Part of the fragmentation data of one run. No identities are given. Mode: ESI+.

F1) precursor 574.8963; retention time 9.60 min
124.085 [26.9],
133.087 [81.5],
144.077 [67.7],
177.112 [41.6],
215.128 [40.8],
216.127 [25.5],
312.297 [41.0],
333.184 [34.4],
375.197 [24.3],
377.217 [25.9],
421.241 [38.7],
569.316 [24.1],
572.484 [24.1],
573.394 [100.0]

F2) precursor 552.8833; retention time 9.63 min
102.068 [23.7],
133.086 [93.5],
144.078 [92.0],
166.089 [41.4],
177.112 [100.0],
199.133 [25.2],
221.139 [41.8],
283.262 [38.4],
289.159 [22.5],
309.280 [38.9],
333.192 [50.2],
377.212 [49.4],
421.237 [26.7],
471.327 [30.9]

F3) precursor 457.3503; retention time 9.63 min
339.325 [27.5],
340.330 [8.6],
455.329 [1.4],
457.349 [100.0]

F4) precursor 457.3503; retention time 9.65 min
339.325 [11.7],
340.328 [2.7],
341.333 [0.6],
457.350 [100.0]

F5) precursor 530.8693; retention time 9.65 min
133.086 [83.6],
144.077 [92.3],
166.088 [39.4],
177.111 [100.0],
188.099 [45.2],
221.142 [34.7],
333.189 [45.5],
343.332 [20.9],
375.194 [33.1],
377.213 [55.3],
419.227 [23.5],
441.319 [28.9],
463.251 [26.7],
525.287 [46.8]

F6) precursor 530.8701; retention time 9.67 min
102.068 [20.0],
133.087 [100.0],
134.091 [16.0],
144.076 [52.0],
155.102 [29.7],
166.092 [34.6],
177.112 [80.3],
221.138 [29.0],
287.143 [20.7],
375.191 [19.2],
377.215 [31.2],
421.242 [21.8],
463.257 [17.8],
529.357 [17.2]

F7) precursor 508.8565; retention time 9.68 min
133.086 [89.2],
144.076 [81.2],
166.090 [56.4],
177.110 [100.0],
178.117 [32.7],
188.099 [24.5],
221.136 [25.9],
261.132 [25.1],
289.166 [26.2],
333.186 [43.9],
377.215 [54.2],
481.265 [32.7]

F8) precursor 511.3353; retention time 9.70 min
133.086 [5.8],
144.074 [4.4],
177.114 [6.9],
188.102 [4.1],
289.158 [2.7],
375.193 [3.9],
377.213 [4.9],
397.270 [3.2],
419.227 [3.3],
463.261 [3.6],
481.263 [3.2],
509.329 [3.2],
511.335 [100.0]

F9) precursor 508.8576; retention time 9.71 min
133.086 [100.0],
134.089 [21.4],
144.076 [24.2],
166.089 [27.2],
177.112 [31.3],
188.104 [27.9],
221.140 [18.1],
333.188 [22.0],
334.187 [14.9],
375.201 [18.3],
465.270 [18.4],
481.257 [18.7]

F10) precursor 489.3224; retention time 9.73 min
133.084 [5.5],
134.089 [3.2],
144.077 [8.9],
166.088 [3.8],
177.112 [3.8],
221.141 [3.8],
289.160 [2.7],
333.192 [4.0],
377.215 [4.7],
437.242 [5.0],
481.257 [6.5],
486.817 [4.0],
487.354 [2.6],
489.323 [100.0]

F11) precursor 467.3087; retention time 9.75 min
124.080 [4.5],
133.085 [4.4],
144.076 [8.4],
177.110 [7.3],
221.133 [4.6],
283.265 [3.4],
333.191 [4.2],
437.238 [5.8],
467.308 [100.0]

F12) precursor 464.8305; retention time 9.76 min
133.085 [88.6],
144.077 [63.8],
166.091 [40.0],
177.114 [100.0],
178.115 [34.0],
333.186 [98.7],
375.203 [48.2],
377.212 [67.9],
421.226 [37.8],
422.242 [46.0],
437.232 [52.1]

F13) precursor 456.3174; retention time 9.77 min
177.112 [24.0],
333.190 [16.7],
339.325 [100.0],
340.333 [34.4]

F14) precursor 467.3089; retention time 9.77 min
144.077 [5.9],
166.087 [7.6],
177.110 [6.9],
283.263 [4.9],
467.309 [100.0]

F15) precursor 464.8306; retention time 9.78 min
133.085 [70.2],
144.078 [100.0],
177.112 [76.2],
289.160 [46.8],
333.189 [64.5],
377.216 [87.9]

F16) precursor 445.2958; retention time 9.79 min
144.077 [16.6],
437.232 [12.7],
443.335 [15.1],
445.293 [100.0]

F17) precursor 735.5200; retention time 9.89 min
735.520 [100.0]

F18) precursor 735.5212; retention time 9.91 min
133.089 [2.0],
735.522 [100.0]

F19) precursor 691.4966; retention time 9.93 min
177.111 [0.5],
691.496 [100.0]

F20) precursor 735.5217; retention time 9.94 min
650.419 [2.0],
735.521 [100.0]

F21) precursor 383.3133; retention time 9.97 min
324.359 [4.8],
338.377 [14.4],
350.377 [9.9],
368.387 [38.4],
383.312 [100.0]

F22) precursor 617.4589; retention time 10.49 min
597.706 [4.6],
617.457 [100.0]

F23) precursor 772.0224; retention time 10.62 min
133.086 [85.8],
144.076 [74.6],
166.089 [71.4],
175.099 [22.5],
177.112 [62.3],
178.116 [22.2],
188.104 [31.3],
221.138 [42.2],
232.128 [38.1],
377.212 [100.0],
421.245 [32.0]

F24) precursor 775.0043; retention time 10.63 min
133.085 [6.6],
144.077 [4.2],
166.090 [6.9],
177.112 [6.5],
188.101 [5.5],
377.217 [9.6],
378.216 [3.8],
419.233 [4.1],
775.002 [100.0]

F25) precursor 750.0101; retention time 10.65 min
124.078 [25.0],
133.087 [100.0],
144.076 [87.0],
166.091 [97.4],
177.112 [81.1],
178.119 [28.9],
188.105 [38.6],
210.114 [28.1],
221.138 [56.3],
333.185 [28.9],
377.217 [35.0],
421.243 [24.8],
507.286 [32.9],
750.004 [21.5]

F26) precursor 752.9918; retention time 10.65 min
117.092 [3.2],
133.086 [7.1],
144.075 [8.9],
166.091 [8.5],
177.112 [6.5],
188.102 [4.5],
336.249 [3.4],
341.340 [3.7],
422.247 [3.7],
752.990 [100.0]

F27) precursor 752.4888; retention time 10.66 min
133.088 [15.1],
144.076 [8.2],
166.088 [5.6],
177.111 [6.3],
188.102 [3.8],
210.118 [3.1],
221.135 [3.1],
333.188 [4.3],
377.211 [5.0],
752.489 [100.0]

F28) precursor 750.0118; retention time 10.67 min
133.085 [100.0],
144.077 [51.8],
166.091 [33.1],
177.111 [64.9],
188.100 [47.5],
210.112 [25.3],
221.140 [33.9],
333.187 [22.4],
377.214 [26.9],
750.013 [34.1]

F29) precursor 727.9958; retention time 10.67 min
117.090 [30.2],
133.086 [100.0],
144.077 [87.2],
166.091 [33.8],
177.114 [86.6],
188.103 [56.3],
199.098 [26.3],
210.118 [24.7],
232.129 [24.9],
289.158 [27.8],
305.168 [22.2],
336.252 [26.2],
377.213 [26.9],
421.239 [41.2]

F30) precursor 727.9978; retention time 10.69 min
131.068 [15.6],
133.085 [100.0],
134.087 [15.6],
144.076 [36.7],
166.086 [46.7],
177.113 [70.0],
188.103 [21.6],
210.116 [26.5],
221.138 [18.6],
289.158 [19.3],
333.184 [20.9],
377.219 [17.0],
657.364 [15.2],
701.383 [15.7]

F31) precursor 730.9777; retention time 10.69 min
133.085 [10.6],
144.076 [11.4],
166.090 [7.2],
177.111 [8.2],
188.100 [8.6],
210.115 [3.7],
221.139 [3.8],
289.163 [4.6],
333.194 [4.1],
377.218 [7.3],
421.238 [3.1],
728.504 [2.9],
728.986 [5.4],
730.978 [100.0]

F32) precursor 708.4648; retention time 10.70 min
133.087 [6.7],
144.075 [6.7],
166.089 [5.9],
177.112 [4.1],
188.103 [6.4],
221.138 [3.3],
377.215 [7.7],
421.243 [3.4],
701.389 [3.0],
708.462 [100.0]

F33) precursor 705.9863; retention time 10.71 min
133.086 [100.0],
144.077 [95.6],
166.090 [77.9],
177.112 [77.6],
188.103 [53.4],
210.117 [22.1],
221.137 [28.1],
265.170 [26.7],
333.185 [53.9],
375.200 [21.7],
377.216 [83.9],
421.237 [20.9],
485.339 [19.6],
701.394 [20.9]

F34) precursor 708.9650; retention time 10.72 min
133.089 [9.4],
144.077 [8.2],
166.090 [6.9],
177.114 [5.5],
188.101 [2.9],
210.115 [2.6],
232.125 [2.8],
254.143 [3.2],
333.187 [4.0],
419.216 [2.5],
421.239 [4.9],
443.297 [3.5],
499.347 [3.0],
708.965 [100.0]

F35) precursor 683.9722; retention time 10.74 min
102.070 [17.6],
131.068 [18.4],
133.086 [95.0],
144.078 [78.4],
166.089 [55.7],
177.112 [100.0],
188.102 [38.7],
210.116 [40.4],
232.131 [20.2],
254.146 [17.2],
265.161 [26.2],
333.189 [34.7],
377.215 [47.1],
421.237 [31.5]

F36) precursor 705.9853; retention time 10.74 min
117.089 [21.1],
133.086 [79.5],
144.076 [35.1],
166.091 [25.8],
177.111 [53.3],
188.101 [23.7],
221.138 [25.2],
333.196 [20.7],
377.212 [40.2],
701.406 [23.7],
703.498 [100.0]

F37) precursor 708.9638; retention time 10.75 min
133.086 [20.3],
144.074 [22.3],
177.111 [16.7],
210.112 [7.7],
377.215 [7.8],
664.442 [7.7],
708.967 [100.0]

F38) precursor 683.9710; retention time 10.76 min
133.086 [89.5],
144.076 [100.0],
166.091 [63.7],
177.112 [56.1],
188.100 [22.9],
210.116 [20.4],
221.137 [45.1],
222.144 [24.9],
311.293 [33.5],
333.190 [19.1],
377.211 [51.5],
385.360 [20.9],
421.238 [23.4],
657.369 [22.7]

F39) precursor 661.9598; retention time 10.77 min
117.092 [18.2],
133.087 [100.0],
144.076 [81.8],
166.089 [55.4],
177.114 [28.7],
188.102 [33.4],
199.121 [18.2],
210.114 [22.1],
221.135 [21.6],
265.171 [16.5],
333.187 [34.9],
377.214 [36.5],
378.212 [26.1],
659.473 [49.1]

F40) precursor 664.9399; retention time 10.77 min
133.087 [4.6],
144.077 [5.7],
166.089 [10.4],
177.113 [5.8],
221.136 [4.6],
265.161 [2.2],
283.264 [8.5],
309.279 [2.9],
310.278 [2.9],
377.212 [2.1],
499.352 [2.0],
543.384 [2.2],
613.335 [2.8],
664.939 [100.0]

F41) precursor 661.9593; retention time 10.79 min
133.086 [32.5],
144.076 [31.1],
155.099 [6.8],
166.091 [23.3],
177.112 [33.2],
188.105 [7.7],
210.115 [9.6],
221.137 [9.8],
333.190 [10.2],
375.194 [4.8],
377.220 [9.6],
421.234 [6.6],
463.240 [4.5],
659.470 [100.0]

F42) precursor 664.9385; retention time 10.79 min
133.086 [4.1],
144.078 [10.4],
166.089 [6.1],
177.114 [5.2],
283.262 [5.3],
309.275 [6.4],
377.214 [3.6],
378.216 [2.9],
421.248 [3.8],
441.322 [3.4],
463.251 [3.2],
613.340 [3.1],
661.481 [4.8],
664.936 [100.0]

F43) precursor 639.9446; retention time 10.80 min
102.065 [21.4],
133.086 [100.0],
144.078 [62.5],
166.088 [81.0],
177.113 [84.8],
188.103 [46.7],
210.114 [37.8],
221.139 [42.2],
283.262 [71.8],
289.162 [22.2],
311.294 [26.7],
333.193 [31.5],
375.197 [23.4],
613.341 [27.8]

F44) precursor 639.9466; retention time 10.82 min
102.068 [23.6],
133.086 [47.0],
144.077 [86.3],
166.090 [100.0],
177.112 [68.3],
188.102 [55.7],
210.115 [26.6],
221.139 [43.3],
283.263 [48.4],
289.162 [23.7],
311.299 [20.0],
377.212 [39.8],
421.244 [22.1],
465.267 [20.4]

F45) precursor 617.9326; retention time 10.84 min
133.086 [14.0],
144.078 [8.2],
166.089 [7.1],
177.113 [11.9],
188.101 [4.9],
221.137 [4.3],
333.190 [3.6],
377.215 [6.4],
421.241 [4.5],
613.339 [3.7],
615.444 [100.0]

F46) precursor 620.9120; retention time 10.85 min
133.086 [2.8],
144.076 [6.0],
166.090 [4.5],
177.113 [9.2],
188.099 [4.1],
221.141 [3.7],
283.266 [3.1],
289.159 [2.7],
333.190 [2.9],
377.214 [5.6],
419.227 [3.4],
421.242 [3.6],
499.358 [3.2],
620.911 [100.0]

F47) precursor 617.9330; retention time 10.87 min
133.086 [31.6],
144.075 [20.8],
166.088 [12.1],
175.098 [10.7],
177.112 [19.7],
377.217 [12.7],
513.389 [9.5],
569.328 [10.3],
615.441 [100.0]

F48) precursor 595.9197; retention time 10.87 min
102.070 [28.5],
133.086 [79.1],
144.077 [100.0],
166.089 [52.8],
177.114 [82.7],
188.102 [66.6],
210.115 [63.9],
221.138 [34.0],
289.162 [29.8],
311.291 [28.8],
333.188 [42.7],
377.216 [48.0],
465.258 [30.9],
569.318 [30.7]

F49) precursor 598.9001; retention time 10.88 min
117.090 [2.9],
133.086 [6.7],
144.076 [10.8],
166.091 [4.5],
177.113 [6.5],
188.104 [4.9],
333.191 [3.9],
377.215 [4.3],
526.294 [3.5],
598.898 [100.0]

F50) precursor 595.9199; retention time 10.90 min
102.065 [33.2],
133.086 [100.0],
144.077 [42.9],
166.089 [57.1],
177.113 [75.0],
188.104 [46.9],
199.128 [27.9],
221.139 [41.4],
241.179 [26.2],
289.160 [32.2],
333.190 [37.9],
377.214 [51.4],
569.291 [27.7]

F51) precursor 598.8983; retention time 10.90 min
133.085 [7.8],
144.077 [18.0],
177.109 [8.8],
188.103 [8.6],
421.241 [12.1],
598.899 [100.0]

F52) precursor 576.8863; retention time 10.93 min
133.087 [11.7],
144.079 [8.5],
177.109 [8.1],
576.886 [100.0]

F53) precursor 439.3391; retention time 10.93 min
439.339 [100.0],
439.413 [3.7]

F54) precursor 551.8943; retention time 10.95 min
133.087 [70.8],
144.077 [100.0],
166.088 [58.7],
177.112 [86.0],
188.102 [70.2],
221.139 [46.7],
333.183 [54.9],
377.213 [47.0],
378.215 [43.2],
419.235 [45.4],
499.353 [39.7],
525.283 [39.4]

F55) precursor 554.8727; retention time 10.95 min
133.086 [5.8],
144.078 [10.9],
166.087 [6.1],
177.113 [8.3],
188.105 [5.7],
377.210 [7.1],
421.233 [6.6],
554.874 [100.0]

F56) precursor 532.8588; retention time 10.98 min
133.085 [14.0],
144.077 [12.2],
166.086 [10.3],
532.859 [100.0]

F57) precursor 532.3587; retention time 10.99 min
133.087 [13.1],
144.078 [6.5],
166.091 [10.2],
177.110 [5.6],
188.106 [5.9],
333.187 [7.6],
377.218 [5.4],
525.286 [7.0],
532.356 [100.0]

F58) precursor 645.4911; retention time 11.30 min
643.480 [1.2],
645.491 [100.0]

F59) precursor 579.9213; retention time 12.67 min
227.200 [9.3],
255.233 [81.4],
256.237 [17.9],
283.263 [100.0],
284.266 [12.9],
311.291 [7.1],
312.301 [3.6]

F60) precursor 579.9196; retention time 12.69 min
227.199 [11.6],
255.231 [87.5],
256.235 [11.2],
283.262 [100.0],
284.265 [13.3],
311.296 [10.6]

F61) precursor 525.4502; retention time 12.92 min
523.440 [10.9],
525.451 [100.0]

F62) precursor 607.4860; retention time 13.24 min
255.230 [22.3],
283.262 [100.0],
284.265 [11.6],
311.293 [14.1],
607.487 [5.3]

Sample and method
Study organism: Homo sapiens
Mass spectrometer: maXis
Preparation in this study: Dust extracts analysed by reversed-phase LC on a Bruker maXis QTOF, positive mode data-dependent MS/MS, m/z 50-2000, 16 min gradient.
Sample: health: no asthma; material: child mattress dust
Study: Mattress Dust
Accession: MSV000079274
